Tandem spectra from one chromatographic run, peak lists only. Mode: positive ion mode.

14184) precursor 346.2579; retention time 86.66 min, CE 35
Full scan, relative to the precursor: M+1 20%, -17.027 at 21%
peak_mz | RA
140.8747 | 0.11
167.1423 | 0.05
179.1349 | 0.09
181.0144 | 0.05
189.1231 | 0.08
210.9491 | 0.12
223.1485 | 0.05
231.2312 | 0.06
251.2404 | 0.15
269.0901 | 0.10
279.2521 | 0.60
281.2697 | 0.13
292.0877 | 0.12
296.9610 | 0.08
310.3820 | 0.22
311.0125 | 0.07
315.0126 | 0.06
319.1899 | 0.05
328.1827 | 1.00
329.1439 | 0.38

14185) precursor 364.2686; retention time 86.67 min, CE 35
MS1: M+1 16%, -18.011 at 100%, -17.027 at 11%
peak_mz | RA
122.9012 | 0.09
126.9874 | 0.20
137.1567 | 0.05
194.7778 | 0.10
240.9873 | 0.06
253.0710 | 0.18
276.6974 | 0.10
279.0844 | 0.09
297.3068 | 0.04
318.9820 | 0.04
328.9267 | 0.57
333.1272 | 0.13
337.1432 | 0.05
346.3395 | 1.00
347.0206 | 0.18
354.4228 | 0.05
355.8615 | 0.50

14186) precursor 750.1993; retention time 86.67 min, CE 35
peak_mz | RA
247.9308 | 0.10
396.3066 | 0.52
415.3129 | 0.45
512.2896 | 0.58
544.8464 | 0.58
549.4742 | 0.12
557.6091 | 0.33
576.6098 | 0.24
612.6356 | 0.46
634.6252 | 0.27
643.8674 | 0.20
648.2288 | 0.46
670.3329 | 0.52
678.1712 | 0.19
696.4771 | 0.28
709.9255 | 0.39
713.9052 | 1.00
714.5884 | 0.51
721.8862 | 0.36
732.2189 | 0.32

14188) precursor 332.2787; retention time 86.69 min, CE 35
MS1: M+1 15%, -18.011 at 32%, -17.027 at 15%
peak_mz | RA
132.0289 | 0.14
140.9409 | 0.13
155.1540 | 0.25
159.1143 | 0.09
169.1658 | 0.10
179.1509 | 0.23
181.0674 | 0.17
197.2029 | 0.27
199.0686 | 0.12
200.8590 | 0.08
223.2351 | 0.14
226.7923 | 0.26
228.8719 | 0.14
235.8170 | 0.17
238.8482 | 0.13
240.8367 | 0.11
252.2916 | 0.08
255.2072 | 0.31
272.1767 | 0.14
278.0808 | 0.34
279.1769 | 1.00
283.2644 | 0.28
296.1673 | 0.14
297.0406 | 0.35
297.9731 | 0.17
301.1525 | 0.19
311.3344 | 0.16
315.2942 | 0.80

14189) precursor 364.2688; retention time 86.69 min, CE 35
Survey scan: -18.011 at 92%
peak_mz | RA
108.9841 | 0.08
124.8593 | 0.07
139.1360 | 0.14
141.0465 | 0.16
151.1393 | 0.11
154.9824 | 0.05
159.1848 | 0.05
175.0542 | 0.10
181.1379 | 0.08
212.8484 | 0.07
213.9631 | 0.15
235.0820 | 0.08
239.1558 | 0.15
243.2057 | 0.18
249.1702 | 0.09
250.2285 | 0.11
255.2978 | 0.10
267.2363 | 0.08
279.2347 | 0.12
295.3456 | 0.06
306.1827 | 0.14
311.3453 | 0.10
319.7355 | 0.10
328.3152 | 0.23
329.1862 | 0.33
342.6965 | 0.07
345.8687 | 1.00
346.8965 | 0.58

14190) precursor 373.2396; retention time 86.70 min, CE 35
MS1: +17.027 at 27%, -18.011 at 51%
peak_mz | RA
144.8136 | 0.06
159.0159 | 0.04
172.9948 | 0.08
203.2543 | 0.04
265.2685 | 0.27
281.2626 | 0.25
288.2382 | 0.05
293.0358 | 0.06
311.2501 | 0.07
328.9650 | 0.04
342.1405 | 0.07
350.2706 | 0.06
355.3042 | 1.00
359.2835 | 0.04
363.7172 | 0.08

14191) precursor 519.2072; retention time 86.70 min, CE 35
peak_mz | RA
181.8670 | 0.08
246.9751 | 0.11
252.7861 | 0.11
255.3114 | 0.10
271.2053 | 0.10
332.1639 | 0.25
336.1666 | 0.20
343.0270 | 0.23
349.3914 | 0.09
367.0801 | 0.28
386.1353 | 0.08
423.5018 | 0.04
441.3281 | 0.13
444.5415 | 0.21
459.1229 | 0.16
470.2218 | 0.20
477.1307 | 0.22
480.9024 | 0.05
495.7028 | 0.09
500.6642 | 0.76
501.4778 | 1.00
503.0530 | 0.06
505.4409 | 0.42

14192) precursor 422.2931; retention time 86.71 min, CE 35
peak_mz | RA
125.0673 | 0.14
138.9575 | 0.17
169.2037 | 0.09
172.8947 | 0.13
185.0216 | 0.12
186.9901 | 0.09
191.0890 | 0.10
227.2846 | 0.10
239.1795 | 0.10
243.0815 | 0.17
255.2263 | 0.09
259.1701 | 0.11
261.2213 | 0.20
265.1355 | 0.56
271.1483 | 0.12
275.0247 | 0.09
279.2620 | 0.19
326.9730 | 0.09
337.2600 | 0.18
351.2885 | 0.13
355.2185 | 0.27
357.3067 | 0.18
373.1218 | 0.70
374.0960 | 0.14
386.3692 | 0.09
386.9962 | 0.22
404.1713 | 1.00
404.9160 | 0.09

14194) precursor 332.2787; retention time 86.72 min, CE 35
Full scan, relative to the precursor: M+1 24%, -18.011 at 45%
peak_mz | RA
109.1360 | 0.06
135.0221 | 0.16
152.0180 | 0.08
159.1285 | 0.10
166.9493 | 0.07
174.8775 | 0.05
181.2114 | 0.09
223.1826 | 0.15
237.0091 | 0.08
251.1777 | 0.05
253.0399 | 0.08
260.0067 | 0.15
265.0692 | 0.70
269.0262 | 0.14
278.1173 | 0.27
279.2535 | 0.56
286.1373 | 0.22
290.7127 | 0.09
297.0633 | 0.20
301.1696 | 0.38
314.0105 | 1.00
315.1100 | 0.91

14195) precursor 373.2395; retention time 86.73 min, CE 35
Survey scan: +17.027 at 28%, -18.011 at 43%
peak_mz | RA
173.0204 | 0.07
211.0117 | 0.04
226.1967 | 0.04
265.2484 | 0.20
273.1942 | 0.09
279.2148 | 0.29
281.2844 | 0.24
306.3803 | 0.06
332.2614 | 0.05
337.2355 | 0.08
339.0506 | 0.06
355.2238 | 1.00

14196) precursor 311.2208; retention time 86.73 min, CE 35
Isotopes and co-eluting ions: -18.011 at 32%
peak_mz | RA
183.0626 | 0.05
251.1967 | 0.05
267.3045 | 0.04
275.2248 | 0.17
293.1138 | 1.00

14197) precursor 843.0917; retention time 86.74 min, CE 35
peak_mz | RA
424.5136 | 0.10
499.2688 | 1.00
613.0394 | 0.14
627.2891 | 0.31
715.0506 | 0.06
750.9246 | 0.37
765.5029 | 0.58
797.4496 | 0.38
808.2667 | 0.41
825.1979 | 0.30
835.0982 | 0.82

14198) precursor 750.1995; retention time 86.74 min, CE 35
peak_mz | RA
406.4683 | 0.11
432.9589 | 0.06
465.1969 | 0.57
527.1094 | 0.10
540.3663 | 0.14
593.9496 | 0.14
635.7974 | 0.14
648.4073 | 0.21
652.5233 | 0.12
674.8676 | 0.13
703.9243 | 0.12
713.6257 | 0.10
714.2754 | 1.00
719.4613 | 0.07
731.6664 | 0.40
732.4396 | 0.23

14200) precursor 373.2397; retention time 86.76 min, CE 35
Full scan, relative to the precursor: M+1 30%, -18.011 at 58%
peak_mz | RA
146.9488 | 0.08
169.2043 | 0.04
173.1003 | 0.09
265.2478 | 0.09
273.0865 | 0.10
279.1390 | 0.09
281.1792 | 0.25
287.1104 | 0.04
337.1467 | 0.13
339.3117 | 0.06
345.2421 | 0.05
354.3296 | 0.15
355.2378 | 1.00

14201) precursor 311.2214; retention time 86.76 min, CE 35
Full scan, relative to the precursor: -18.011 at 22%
peak_mz | RA
251.2122 | 0.05
253.1210 | 0.06
275.1680 | 0.11
293.2084 | 1.00

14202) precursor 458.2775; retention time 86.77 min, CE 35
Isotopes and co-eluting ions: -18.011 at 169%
peak_mz | RA
169.0075 | 0.14
187.1216 | 0.05
203.0111 | 0.07
205.0060 | 0.06
226.2029 | 0.05
281.1569 | 0.21
289.2502 | 0.05
303.2119 | 0.06
313.9655 | 0.10
325.3772 | 0.04
384.1374 | 0.04
387.7592 | 0.15
391.1352 | 0.04
394.1515 | 0.14
409.1646 | 0.35
412.1597 | 0.09
422.1864 | 0.06
423.3333 | 0.04
440.2015 | 1.00
441.1653 | 0.27
450.2864 | 0.21

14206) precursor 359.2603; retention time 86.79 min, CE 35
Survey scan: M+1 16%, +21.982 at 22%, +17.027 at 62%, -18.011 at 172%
peak_mz | RA
251.1221 | 0.19
265.2862 | 0.14
315.1995 | 0.05
323.2631 | 0.07
341.2321 | 1.00

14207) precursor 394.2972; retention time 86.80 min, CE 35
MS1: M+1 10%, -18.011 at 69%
peak_mz | RA
149.1263 | 0.26
168.8839 | 0.16
208.9853 | 0.21
217.1476 | 0.11
223.0096 | 0.24
228.9589 | 0.08
243.1143 | 0.12
250.2616 | 0.15
271.2490 | 0.05
280.2569 | 0.11
295.1121 | 0.05
298.8756 | 0.09
309.2317 | 0.05
310.3422 | 0.07
323.3246 | 0.04
327.1584 | 0.13
335.1702 | 0.08
340.0154 | 0.05
341.3370 | 1.00
350.3582 | 0.08
351.4034 | 0.17
358.9658 | 0.31
366.2258 | 0.05
376.2638 | 0.22
377.0880 | 0.25

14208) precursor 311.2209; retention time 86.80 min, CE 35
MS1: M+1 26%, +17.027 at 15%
peak_mz | RA
211.2058 | 0.05
253.0792 | 0.05
275.1464 | 0.14
293.2388 | 1.00

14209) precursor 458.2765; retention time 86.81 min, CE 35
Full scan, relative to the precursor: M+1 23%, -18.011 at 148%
peak_mz | RA
265.1030 | 0.28
267.2779 | 0.21
283.2073 | 0.12
287.0881 | 0.06
291.9490 | 0.20
296.8383 | 0.06
307.3702 | 0.30
314.2738 | 0.06
317.8910 | 0.15
328.1920 | 0.17
356.7325 | 0.21
367.1326 | 0.21
378.3050 | 0.30
393.0709 | 0.07
394.0331 | 0.07
398.1826 | 0.20
411.2794 | 0.13
412.1100 | 0.23
412.8212 | 0.06
414.7410 | 0.09
417.3585 | 0.10
422.3745 | 0.23
423.0931 | 0.10
427.2523 | 0.09
439.2327 | 0.37
440.2801 | 1.00
441.3740 | 0.22
449.2608 | 0.35

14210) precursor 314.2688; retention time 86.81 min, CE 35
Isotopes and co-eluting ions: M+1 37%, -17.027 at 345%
peak_mz | RA
272.8923 | 0.05
279.2153 | 0.08
283.1570 | 0.10
296.2649 | 0.55
297.1496 | 1.00
305.2156 | 0.04

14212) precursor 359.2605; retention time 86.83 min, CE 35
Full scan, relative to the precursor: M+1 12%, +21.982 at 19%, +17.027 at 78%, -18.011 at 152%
peak_mz | RA
247.1770 | 0.04
251.2862 | 0.24
265.1802 | 0.07
341.3058 | 1.00

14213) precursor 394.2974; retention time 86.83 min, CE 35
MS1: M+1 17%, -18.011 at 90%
peak_mz | RA
123.0575 | 0.05
151.1543 | 0.04
167.0852 | 0.32
177.1173 | 0.19
226.8131 | 0.10
231.1268 | 0.25
232.0947 | 0.21
281.2304 | 0.08
296.1467 | 0.11
304.1375 | 0.05
309.0227 | 0.14
327.2603 | 0.06
328.8344 | 0.07
341.1993 | 1.00
352.8734 | 0.07
362.8614 | 0.06
366.3485 | 0.10
375.7828 | 0.34
376.3942 | 0.78
377.2766 | 0.68

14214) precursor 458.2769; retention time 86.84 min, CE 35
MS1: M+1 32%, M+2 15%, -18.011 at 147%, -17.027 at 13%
peak_mz | RA
157.0336 | 0.08
206.9713 | 0.18
210.7520 | 0.12
269.0820 | 0.09
277.9937 | 0.08
287.3211 | 0.07
302.8352 | 0.12
331.2358 | 0.11
336.3676 | 0.06
338.2924 | 0.08
343.2355 | 0.06
355.3114 | 0.13
359.3998 | 0.24
369.3477 | 0.07
391.1477 | 0.33
404.1905 | 0.05
404.9420 | 0.06
412.1524 | 0.25
417.0533 | 0.32
421.9451 | 0.10
422.9603 | 0.12
427.0310 | 0.22
427.8181 | 0.07
429.4795 | 0.10
438.7083 | 0.26
440.1501 | 1.00
441.0371 | 0.75
449.7591 | 0.17

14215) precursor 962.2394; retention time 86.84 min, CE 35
peak_mz | RA
609.1711 | 0.24
675.3923 | 0.13
687.0135 | 0.43
784.1931 | 0.10
802.8125 | 0.44
939.1268 | 1.00
943.5917 | 0.34
944.6814 | 0.41

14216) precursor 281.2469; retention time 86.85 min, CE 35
peak_mz | RA
135.1414 | 0.04
183.0903 | 0.06
197.1811 | 0.06
199.0186 | 0.08
223.1245 | 0.11
239.2298 | 0.16
245.2638 | 0.76
246.1237 | 0.05
263.2574 | 1.00
264.2005 | 0.14

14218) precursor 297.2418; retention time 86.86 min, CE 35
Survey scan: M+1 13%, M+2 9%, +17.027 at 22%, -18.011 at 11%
peak_mz | RA
225.2075 | 0.04
239.2483 | 0.15
251.1852 | 0.04
279.2704 | 1.00

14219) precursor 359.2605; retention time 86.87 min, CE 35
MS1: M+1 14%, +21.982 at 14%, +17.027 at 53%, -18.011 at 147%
peak_mz | RA
251.2712 | 0.24
323.3307 | 0.05
341.2609 | 1.00

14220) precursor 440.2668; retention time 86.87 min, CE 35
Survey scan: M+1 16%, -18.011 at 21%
peak_mz | RA
127.1678 | 0.06
247.2537 | 0.05
259.2945 | 0.04
270.9149 | 0.07
299.2281 | 0.18
373.2013 | 0.46
387.0318 | 0.39
422.0539 | 1.00
423.4442 | 0.18
431.2383 | 0.08

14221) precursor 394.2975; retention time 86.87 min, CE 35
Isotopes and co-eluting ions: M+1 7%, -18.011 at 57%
peak_mz | RA
172.0500 | 0.09
185.0297 | 0.14
236.0060 | 0.23
237.2030 | 0.08
243.2762 | 0.05
245.9259 | 0.07
271.0342 | 0.05
294.2243 | 0.24
323.4012 | 0.30
329.2934 | 0.28
339.9726 | 0.31
341.2744 | 1.00
345.3380 | 0.30
348.0971 | 0.13
349.1140 | 0.19
353.2636 | 0.13
359.1838 | 0.29
363.0198 | 0.24
370.9465 | 0.04
375.6955 | 0.36
376.3306 | 0.80
377.1039 | 0.24

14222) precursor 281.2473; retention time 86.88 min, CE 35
peak_mz | RA
132.8669 | 0.09
137.1590 | 0.04
146.9224 | 0.23
148.9762 | 0.13
149.8362 | 0.06
155.0455 | 0.04
203.1898 | 0.12
205.2289 | 0.13
223.0473 | 0.11
239.2723 | 0.16
245.9765 | 0.04
249.9335 | 0.06
263.2473 | 1.00
264.3250 | 0.09

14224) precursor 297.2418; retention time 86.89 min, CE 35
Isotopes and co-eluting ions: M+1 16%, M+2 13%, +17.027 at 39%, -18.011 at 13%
peak_mz | RA
197.0222 | 0.07
239.1878 | 0.08
279.2536 | 1.00

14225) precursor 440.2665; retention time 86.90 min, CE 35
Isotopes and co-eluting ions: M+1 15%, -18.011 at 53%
peak_mz | RA
142.8654 | 0.10
145.0004 | 0.09
160.9050 | 0.07
177.0477 | 0.13
187.0523 | 0.08
191.0076 | 0.07
197.0247 | 0.06
209.2638 | 0.09
227.0895 | 0.06
241.1808 | 0.10
249.1819 | 0.05
259.3207 | 0.06
271.8106 | 0.10
273.2938 | 0.06
274.9978 | 0.07
277.2632 | 0.12
288.0107 | 0.29
294.8047 | 0.06
331.2351 | 0.06
351.2668 | 0.06
353.3747 | 0.48
373.2077 | 0.06
391.2386 | 0.19
394.2141 | 0.07
395.8077 | 0.06
408.8536 | 0.11
412.2841 | 0.05
422.3611 | 1.00

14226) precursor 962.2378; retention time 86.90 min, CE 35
peak_mz | RA
385.1772 | 0.23
400.7253 | 0.79
447.0869 | 1.00
525.0726 | 0.16
683.9525 | 0.49
772.9905 | 0.11
864.0372 | 0.09
944.5587 | 0.73

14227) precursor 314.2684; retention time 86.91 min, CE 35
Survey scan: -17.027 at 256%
peak_mz | RA
279.2985 | 0.08
283.0829 | 0.05
296.0975 | 0.33
297.1755 | 1.00

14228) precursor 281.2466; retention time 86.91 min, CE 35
peak_mz | RA
109.1482 | 0.04
121.0787 | 0.09
122.9379 | 0.04
137.0619 | 0.05
138.8491 | 0.08
149.0815 | 0.04
155.1192 | 0.05
161.2038 | 0.05
163.1643 | 0.08
164.9947 | 0.05
168.8926 | 0.06
180.8728 | 0.06
183.1865 | 0.08
189.1880 | 0.15
199.0509 | 0.09
205.2191 | 0.12
217.2708 | 0.08
221.2663 | 0.14
223.1252 | 0.22
225.1595 | 0.10
237.0764 | 0.06
239.1626 | 0.32
245.2047 | 0.93
246.1547 | 0.14
250.1473 | 0.12
263.1860 | 1.00
264.1473 | 0.15
265.0773 | 0.06

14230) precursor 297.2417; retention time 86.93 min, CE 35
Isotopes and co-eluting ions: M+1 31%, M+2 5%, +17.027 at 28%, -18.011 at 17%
peak_mz | RA
197.1135 | 0.04
237.2453 | 0.08
239.1685 | 0.14
279.2247 | 1.00

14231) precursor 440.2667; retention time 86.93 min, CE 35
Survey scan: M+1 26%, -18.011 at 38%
peak_mz | RA
143.0035 | 0.06
148.9747 | 0.13
154.9761 | 0.08
182.9329 | 0.09
211.0297 | 0.11
215.1731 | 0.21
221.1631 | 0.12
225.0638 | 0.31
249.2746 | 0.09
256.9200 | 0.09
261.0239 | 0.18
277.0555 | 0.09
285.3395 | 0.06
286.9977 | 0.07
296.1697 | 0.07
315.3754 | 0.10
353.3664 | 0.28
357.3250 | 0.30
361.4092 | 0.18
377.0163 | 0.09
386.6513 | 0.17
387.3327 | 0.06
391.2213 | 0.26
394.2882 | 0.27
404.8822 | 0.36
422.2945 | 1.00
423.2422 | 0.11
425.0594 | 0.07

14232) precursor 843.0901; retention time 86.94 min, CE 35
peak_mz | RA
389.4814 | 0.18
392.9364 | 0.34
496.1798 | 0.32
535.5864 | 0.86
546.3398 | 0.38
655.4268 | 0.36
657.1320 | 0.36
750.7109 | 0.20
753.0904 | 0.48
807.1793 | 1.00
824.2411 | 0.73
825.7258 | 0.20

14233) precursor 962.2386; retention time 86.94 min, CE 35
peak_mz | RA
419.3768 | 0.15
421.1543 | 1.00
714.2623 | 0.64
719.9279 | 0.52
800.6843 | 0.66
916.7183 | 0.95
945.1763 | 0.63

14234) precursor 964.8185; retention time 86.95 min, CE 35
peak_mz | RA
349.9085 | 1.00
489.4898 | 0.06
593.6744 | 0.05
686.5999 | 0.11
785.4404 | 0.11
801.5107 | 0.10
806.0374 | 0.28
901.0491 | 0.16
946.1264 | 0.11

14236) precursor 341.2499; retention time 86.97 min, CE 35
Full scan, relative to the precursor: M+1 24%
peak_mz | RA
307.2855 | 0.07
325.1853 | 1.00

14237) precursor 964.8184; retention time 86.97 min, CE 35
peak_mz | RA
397.3165 | 1.00
468.9969 | 0.22
569.2323 | 0.19
947.0535 | 0.51

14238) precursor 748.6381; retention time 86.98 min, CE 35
peak_mz | RA
306.1539 | 0.60
508.2030 | 0.46
513.5493 | 0.12
520.4434 | 0.18
543.2751 | 0.45
621.4562 | 1.00
626.2225 | 0.26
713.4048 | 0.33
731.6204 | 0.13
740.3530 | 0.41

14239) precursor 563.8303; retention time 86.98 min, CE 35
peak_mz | RA
180.8394 | 0.04
186.9619 | 0.04
191.9696 | 0.16
228.2178 | 0.15
283.2016 | 0.15
298.2935 | 0.07
301.3555 | 0.05
334.4078 | 0.12
368.1445 | 0.05
392.2007 | 0.16
405.3976 | 0.06
422.2436 | 0.04
447.1707 | 0.16
455.1226 | 0.29
460.5235 | 0.17
461.2872 | 0.06
477.4732 | 0.05
479.0884 | 0.07
480.8464 | 0.07
499.5795 | 0.07
516.9754 | 0.27
527.7037 | 0.20
532.1098 | 0.07
545.2068 | 1.00
545.8295 | 0.24
547.8823 | 0.12

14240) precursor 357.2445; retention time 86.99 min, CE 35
peak_mz | RA
315.8604 | 0.13
316.6914 | 0.06
321.2456 | 0.05
339.2816 | 1.00

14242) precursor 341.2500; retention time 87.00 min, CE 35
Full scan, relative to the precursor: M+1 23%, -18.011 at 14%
peak_mz | RA
247.1852 | 0.06
323.2545 | 1.00

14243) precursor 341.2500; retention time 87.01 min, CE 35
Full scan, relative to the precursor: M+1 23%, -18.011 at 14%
peak_mz | RA
307.3007 | 0.13
325.2554 | 1.00

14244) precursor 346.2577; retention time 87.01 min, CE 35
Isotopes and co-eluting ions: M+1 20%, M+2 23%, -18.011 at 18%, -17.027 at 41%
peak_mz | RA
125.0997 | 0.08
137.0525 | 0.09
153.1265 | 0.12
155.1616 | 0.07
160.9775 | 0.06
164.9178 | 0.06
168.8521 | 0.13
193.0526 | 0.07
195.0068 | 0.12
208.8207 | 0.07
215.0661 | 0.15
220.9347 | 0.06
223.2787 | 0.09
233.2810 | 0.07
241.2051 | 0.20
251.2687 | 0.33
252.9805 | 0.19
261.2819 | 0.07
275.0538 | 0.07
279.2992 | 0.42
297.1768 | 0.28
301.9547 | 0.13
304.9245 | 0.09
309.1854 | 0.07
310.2763 | 0.33
311.0273 | 0.12
328.2321 | 1.00
329.1371 | 0.31

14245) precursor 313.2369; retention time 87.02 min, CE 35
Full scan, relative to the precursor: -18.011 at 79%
peak_mz | RA
96.9333 | 0.07
201.2585 | 0.05
259.2389 | 0.06
272.2933 | 0.04
276.8003 | 0.07
279.1882 | 0.14
295.0521 | 1.00
295.8783 | 0.22

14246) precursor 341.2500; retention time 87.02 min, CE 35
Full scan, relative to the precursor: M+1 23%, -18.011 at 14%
peak_mz | RA
158.1297 | 0.04
248.2142 | 0.08
293.2585 | 0.11
297.0876 | 0.04
306.3060 | 0.05
311.2115 | 0.12
324.3411 | 1.00
325.2807 | 0.04

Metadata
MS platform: LTQ-FT (Thermo Fisher Scientific)
Run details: blank injection
Study: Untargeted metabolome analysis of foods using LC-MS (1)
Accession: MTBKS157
